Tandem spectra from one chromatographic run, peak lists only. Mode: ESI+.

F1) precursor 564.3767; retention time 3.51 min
m/z=508.1900, RelativeIntensity=22 / m/z=134.0892, RelativeIntensity=22 / m/z=133.0847, RelativeIntensity=100 / m/z=116.0717, RelativeIntensity=24 / m/z=89.0598, RelativeIntensity=67

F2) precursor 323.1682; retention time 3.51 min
m/z=182.0792, RelativeIntensity=8 / m/z=164.0703, RelativeIntensity=100 / m/z=164.0337, RelativeIntensity=4 / m/z=138.0880, RelativeIntensity=5 / m/z=137.0770, RelativeIntensity=7 / m/z=136.0750, RelativeIntensity=61 / m/z=124.0739, RelativeIntensity=35 / m/z=106.0664, RelativeIntensity=8 / m/z=96.0790, RelativeIntensity=7 / m/z=96.0423, RelativeIntensity=6

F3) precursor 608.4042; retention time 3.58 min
m/z=591.3604, RelativeIntensity=27 / m/z=360.1457, RelativeIntensity=17 / m/z=187.1152, RelativeIntensity=16 / m/z=178.1137, RelativeIntensity=15 / m/z=177.1124, RelativeIntensity=35 / m/z=175.0968, RelativeIntensity=17 / m/z=133.0860, RelativeIntensity=93 / m/z=89.0592, RelativeIntensity=100

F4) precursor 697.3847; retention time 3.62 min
m/z=697.3621, RelativeIntensity=100 / m/z=697.2370, RelativeIntensity=1

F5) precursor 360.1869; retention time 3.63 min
m/z=357.6668, RelativeIntensity=100 / m/z=335.1622, RelativeIntensity=71 / m/z=217.1021, RelativeIntensity=49

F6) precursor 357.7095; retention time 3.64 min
m/z=335.1584, RelativeIntensity=100 / m/z=221.0499, RelativeIntensity=37

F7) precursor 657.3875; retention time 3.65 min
m/z=655.3429, RelativeIntensity=40 / m/z=654.3407, RelativeIntensity=100 / m/z=653.3260, RelativeIntensity=21 / m/z=70.0651, RelativeIntensity=30

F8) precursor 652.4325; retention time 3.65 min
m/z=526.2163, RelativeIntensity=13 / m/z=374.1249, RelativeIntensity=12 / m/z=234.1234, RelativeIntensity=13 / m/z=228.1349, RelativeIntensity=12 / m/z=177.1122, RelativeIntensity=21 / m/z=133.0845, RelativeIntensity=100 / m/z=89.0592, RelativeIntensity=65

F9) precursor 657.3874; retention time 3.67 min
m/z=654.3434, RelativeIntensity=100

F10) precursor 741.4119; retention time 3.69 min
m/z=498.4617, RelativeIntensity=100

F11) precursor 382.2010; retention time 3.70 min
m/z=380.6809, RelativeIntensity=84 / m/z=357.6722, RelativeIntensity=88 / m/z=304.1369, RelativeIntensity=100 / m/z=259.9723, RelativeIntensity=72 / m/z=198.1108, RelativeIntensity=67 / m/z=89.0597, RelativeIntensity=90 / m/z=87.0431, RelativeIntensity=92 / m/z=70.0640, RelativeIntensity=83

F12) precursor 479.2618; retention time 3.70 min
m/z=477.2438, RelativeIntensity=61 / m/z=476.7343, RelativeIntensity=100 / m/z=476.2402, RelativeIntensity=85 / m/z=291.1293, RelativeIntensity=38 / m/z=277.1067, RelativeIntensity=39 / m/z=217.1051, RelativeIntensity=63 / m/z=173.0798, RelativeIntensity=44 / m/z=133.0849, RelativeIntensity=44 / m/z=120.0810, RelativeIntensity=34 / m/z=89.0600, RelativeIntensity=65

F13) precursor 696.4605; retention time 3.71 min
m/z=580.2651, RelativeIntensity=16 / m/z=179.1219, RelativeIntensity=19 / m/z=177.1103, RelativeIntensity=48 / m/z=133.0845, RelativeIntensity=26 / m/z=89.0592, RelativeIntensity=100

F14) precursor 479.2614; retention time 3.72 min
m/z=477.2477, RelativeIntensity=41 / m/z=476.7353, RelativeIntensity=66 / m/z=476.2344, RelativeIntensity=100 / m/z=470.2681, RelativeIntensity=14 / m/z=437.2465, RelativeIntensity=15 / m/z=393.2153, RelativeIntensity=16 / m/z=375.2084, RelativeIntensity=15 / m/z=355.1682, RelativeIntensity=14 / m/z=316.2001, RelativeIntensity=17 / m/z=305.1606, RelativeIntensity=15 / m/z=287.1163, RelativeIntensity=16 / m/z=173.0779, RelativeIntensity=17 / m/z=137.0585, RelativeIntensity=15 / m/z=136.0754, RelativeIntensity=23 / m/z=133.0867, RelativeIntensity=18 / m/z=111.0456, RelativeIntensity=19 / m/z=89.0586, RelativeIntensity=17

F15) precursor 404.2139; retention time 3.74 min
m/z=401.6888, RelativeIntensity=100 / m/z=401.1924, RelativeIntensity=82 / m/z=349.1783, RelativeIntensity=52 / m/z=347.1666, RelativeIntensity=73 / m/z=181.0992, RelativeIntensity=36 / m/z=89.0602, RelativeIntensity=58

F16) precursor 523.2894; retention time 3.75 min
m/z=521.2595, RelativeIntensity=44 / m/z=520.2656, RelativeIntensity=92 / m/z=393.1849, RelativeIntensity=47 / m/z=349.1876, RelativeIntensity=55 / m/z=263.1307, RelativeIntensity=47 / m/z=175.0411, RelativeIntensity=39 / m/z=133.0868, RelativeIntensity=68 / m/z=89.0601, RelativeIntensity=100 / m/z=72.0803, RelativeIntensity=45

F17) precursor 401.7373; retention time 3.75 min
m/z=379.1836, RelativeIntensity=63 / m/z=360.6737, RelativeIntensity=59 / m/z=325.1599, RelativeIntensity=54 / m/z=303.1394, RelativeIntensity=51 / m/z=188.0756, RelativeIntensity=63 / m/z=177.1108, RelativeIntensity=71 / m/z=133.9750, RelativeIntensity=100 / m/z=115.9605, RelativeIntensity=53 / m/z=84.0802, RelativeIntensity=49

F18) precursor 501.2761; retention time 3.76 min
m/z=499.7697, RelativeIntensity=12 / m/z=499.2626, RelativeIntensity=35 / m/z=498.7504, RelativeIntensity=95 / m/z=498.2521, RelativeIntensity=100 / m/z=476.2380, RelativeIntensity=17 / m/z=460.7553, RelativeIntensity=15 / m/z=459.2153, RelativeIntensity=11 / m/z=393.2172, RelativeIntensity=12 / m/z=375.2070, RelativeIntensity=10 / m/z=283.1765, RelativeIntensity=10 / m/z=261.1265, RelativeIntensity=17 / m/z=229.1535, RelativeIntensity=23 / m/z=217.1044, RelativeIntensity=15 / m/z=199.0977, RelativeIntensity=19 / m/z=171.0760, RelativeIntensity=10 / m/z=133.0860, RelativeIntensity=37 / m/z=89.0610, RelativeIntensity=35 / m/z=87.0423, RelativeIntensity=14

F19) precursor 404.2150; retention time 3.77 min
m/z=401.2018, RelativeIntensity=41 / m/z=347.1684, RelativeIntensity=53 / m/z=334.1320, RelativeIntensity=47 / m/z=280.1422, RelativeIntensity=100 / m/z=267.0630, RelativeIntensity=46

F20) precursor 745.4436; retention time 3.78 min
m/z=743.3994, RelativeIntensity=51 / m/z=742.3952, RelativeIntensity=100 / m/z=741.3804, RelativeIntensity=90 / m/z=597.1352, RelativeIntensity=46 / m/z=415.0844, RelativeIntensity=48

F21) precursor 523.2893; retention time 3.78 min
m/z=521.2709, RelativeIntensity=50 / m/z=520.7639, RelativeIntensity=82 / m/z=520.2629, RelativeIntensity=100 / m/z=509.2727, RelativeIntensity=11 / m/z=499.2568, RelativeIntensity=10 / m/z=459.1740, RelativeIntensity=11 / m/z=411.1321, RelativeIntensity=23 / m/z=393.2118, RelativeIntensity=21 / m/z=327.2030, RelativeIntensity=13 / m/z=321.0910, RelativeIntensity=11 / m/z=287.1424, RelativeIntensity=19 / m/z=243.1225, RelativeIntensity=14 / m/z=195.1230, RelativeIntensity=12 / m/z=133.0857, RelativeIntensity=27 / m/z=95.0506, RelativeIntensity=15 / m/z=89.0600, RelativeIntensity=48 / m/z=88.0760, RelativeIntensity=12 / m/z=86.0971, RelativeIntensity=15

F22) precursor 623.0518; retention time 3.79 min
m/z=559.0174, RelativeIntensity=5 / m/z=558.0175, RelativeIntensity=35 / m/z=541.0088, RelativeIntensity=10 / m/z=540.0058, RelativeIntensity=100 / m/z=477.9888, RelativeIntensity=36 / m/z=475.9942, RelativeIntensity=17 / m/z=455.9870, RelativeIntensity=15 / m/z=415.9708, RelativeIntensity=11 / m/z=413.9749, RelativeIntensity=9 / m/z=393.9703, RelativeIntensity=20 / m/z=353.9537, RelativeIntensity=5 / m/z=351.9607, RelativeIntensity=8 / m/z=331.9538, RelativeIntensity=8 / m/z=289.9442, RelativeIntensity=5

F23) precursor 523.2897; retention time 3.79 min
m/z=521.7756, RelativeIntensity=12 / m/z=521.2657, RelativeIntensity=23 / m/z=520.7675, RelativeIntensity=44 / m/z=520.2628, RelativeIntensity=100 / m/z=503.2414, RelativeIntensity=7 / m/z=486.0003, RelativeIntensity=6 / m/z=479.1690, RelativeIntensity=6 / m/z=420.2322, RelativeIntensity=14 / m/z=331.1759, RelativeIntensity=9 / m/z=327.1432, RelativeIntensity=8 / m/z=303.1385, RelativeIntensity=7 / m/z=201.1123, RelativeIntensity=8 / m/z=195.1261, RelativeIntensity=10 / m/z=177.1132, RelativeIntensity=16 / m/z=173.0721, RelativeIntensity=7 / m/z=133.0845, RelativeIntensity=56 / m/z=89.0589, RelativeIntensity=26 / m/z=87.0442, RelativeIntensity=7

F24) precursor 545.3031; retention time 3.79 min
m/z=543.2820, RelativeIntensity=98 / m/z=542.7748, RelativeIntensity=64 / m/z=542.2779, RelativeIntensity=100 / m/z=507.5030, RelativeIntensity=36 / m/z=468.8695, RelativeIntensity=39 / m/z=349.1890, RelativeIntensity=35 / m/z=261.1302, RelativeIntensity=50 / m/z=111.0427, RelativeIntensity=39 / m/z=89.0595, RelativeIntensity=49

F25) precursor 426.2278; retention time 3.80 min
m/z=423.7061, RelativeIntensity=69 / m/z=423.1898, RelativeIntensity=100 / m/z=393.2079, RelativeIntensity=60 / m/z=391.1953, RelativeIntensity=57 / m/z=347.1647, RelativeIntensity=90 / m/z=305.1615, RelativeIntensity=52 / m/z=133.0864, RelativeIntensity=94 / m/z=129.0533, RelativeIntensity=77 / m/z=89.0584, RelativeIntensity=64

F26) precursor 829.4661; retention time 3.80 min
m/z=644.0133, RelativeIntensity=100 / m/z=623.0397, RelativeIntensity=67

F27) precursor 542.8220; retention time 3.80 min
m/z=387.0617, RelativeIntensity=26 / m/z=368.1892, RelativeIntensity=25 / m/z=335.1239, RelativeIntensity=28 / m/z=331.1729, RelativeIntensity=29 / m/z=287.1460, RelativeIntensity=45 / m/z=261.1475, RelativeIntensity=33 / m/z=243.1218, RelativeIntensity=29 / m/z=199.0935, RelativeIntensity=32 / m/z=137.0574, RelativeIntensity=30 / m/z=133.0846, RelativeIntensity=100 / m/z=122.0641, RelativeIntensity=43 / m/z=89.0584, RelativeIntensity=63 / m/z=87.0444, RelativeIntensity=32

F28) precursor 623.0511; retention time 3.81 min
m/z=558.0156, RelativeIntensity=34 / m/z=541.0060, RelativeIntensity=10 / m/z=540.0057, RelativeIntensity=100 / m/z=477.9896, RelativeIntensity=33 / m/z=475.9934, RelativeIntensity=21 / m/z=457.9825, RelativeIntensity=7 / m/z=455.9901, RelativeIntensity=15 / m/z=415.9728, RelativeIntensity=11 / m/z=413.9748, RelativeIntensity=10 / m/z=395.9674, RelativeIntensity=5 / m/z=393.9711, RelativeIntensity=17 / m/z=351.9593, RelativeIntensity=6 / m/z=331.9541, RelativeIntensity=9

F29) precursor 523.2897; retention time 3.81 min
m/z=521.2669, RelativeIntensity=24 / m/z=520.7667, RelativeIntensity=55 / m/z=520.2646, RelativeIntensity=100 / m/z=498.7497, RelativeIntensity=11 / m/z=393.2054, RelativeIntensity=14 / m/z=376.2103, RelativeIntensity=9 / m/z=349.1863, RelativeIntensity=12 / m/z=305.1561, RelativeIntensity=15 / m/z=287.1476, RelativeIntensity=13 / m/z=243.1209, RelativeIntensity=9 / m/z=199.0914, RelativeIntensity=9 / m/z=195.1191, RelativeIntensity=9 / m/z=177.1115, RelativeIntensity=20 / m/z=173.0753, RelativeIntensity=13 / m/z=155.0697, RelativeIntensity=18 / m/z=133.0861, RelativeIntensity=50 / m/z=89.0582, RelativeIntensity=34 / m/z=81.0339, RelativeIntensity=8

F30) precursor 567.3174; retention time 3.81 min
m/z=565.2958, RelativeIntensity=39 / m/z=564.7876, RelativeIntensity=76 / m/z=564.2911, RelativeIntensity=100 / m/z=556.8091, RelativeIntensity=18 / m/z=437.2373, RelativeIntensity=29 / m/z=433.1967, RelativeIntensity=15 / m/z=349.1857, RelativeIntensity=33 / m/z=338.1081, RelativeIntensity=16 / m/z=331.1724, RelativeIntensity=20 / m/z=316.1073, RelativeIntensity=16 / m/z=305.1522, RelativeIntensity=18 / m/z=287.1433, RelativeIntensity=15 / m/z=261.1274, RelativeIntensity=18 / m/z=155.0696, RelativeIntensity=35 / m/z=133.0856, RelativeIntensity=43 / m/z=132.1009, RelativeIntensity=16 / m/z=131.0673, RelativeIntensity=16 / m/z=89.0616, RelativeIntensity=19

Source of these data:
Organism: Homo sapiens
MS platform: maXis
Study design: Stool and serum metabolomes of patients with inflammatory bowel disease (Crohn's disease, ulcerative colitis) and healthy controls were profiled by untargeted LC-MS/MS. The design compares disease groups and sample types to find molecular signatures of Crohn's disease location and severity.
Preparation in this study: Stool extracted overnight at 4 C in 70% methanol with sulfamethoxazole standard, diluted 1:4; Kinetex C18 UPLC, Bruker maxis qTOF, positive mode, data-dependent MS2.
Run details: material: feces; clinical group: Crohn's disease
Project: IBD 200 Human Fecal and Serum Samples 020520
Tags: human, fecal, IBD
Repository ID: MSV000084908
